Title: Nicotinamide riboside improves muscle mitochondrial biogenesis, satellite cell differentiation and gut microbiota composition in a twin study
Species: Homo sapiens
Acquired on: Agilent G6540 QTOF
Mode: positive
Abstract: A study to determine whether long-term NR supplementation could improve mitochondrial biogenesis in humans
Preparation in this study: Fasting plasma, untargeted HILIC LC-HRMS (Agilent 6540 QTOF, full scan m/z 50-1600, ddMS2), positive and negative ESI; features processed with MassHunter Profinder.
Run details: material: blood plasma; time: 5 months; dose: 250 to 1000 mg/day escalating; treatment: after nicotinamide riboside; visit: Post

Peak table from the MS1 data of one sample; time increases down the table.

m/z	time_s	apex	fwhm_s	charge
394.167	272	7.4e2	5	-
257.223	272	6.0e2	24	-
351.157	272	5.6e2	3	-
424.197	272	4.6e2	2	-
145.098	272	4.5e2	4	-
794.549	273	8.3e2	6	-
69.069	273	6.0e2	3	-
243.209	273	5.9e2	9	-
149.024	273	3.8e2	6	-
435.178	273	3.7e2	4	-
430.160	273	6.6e2	15	-
162.127	273	4.5e2	5	-
243.133	273	4.2e2	5	-
372.348	273	4.0e2	5	-
224.175	273	3.9e2	12	-
158.068	274	1.0e3	15	-
196.024	274	6.4e2	5	-
702.531	275	5.4e2	9	-
295.210	275	5.2e2	8	-
241.154	276	6.6e2	5	-
116.071	276	4.1e2	6	-
272.232	276	8.6e2	12	-
251.184	276	6.5e2	11	-
392.290	276	5.8e2	15	-
115.086	276	5.2e2	12	-
208.132	276	4.2e2	5	-
453.393	277	7.0e2	9	-
242.220	277	4.5e2	6	-
256.177	277	4.2e2	2	-
394.161	277	3.9e2	4	-
708.501	277	3.9e2	6	-
484.407	277	3.7e2	6	-
288.229	278	5.3e2	2	-
210.161	278	6.2e2	9	-
409.371	278	5.6e2	11	-
196.124	278	5.5e2	5	-
435.320	278	5.2e2	7	-
89.060	278	4.5e2	9	-
283.174	278	4.2e2	5	-
155.118	278	4.1e2	6	-
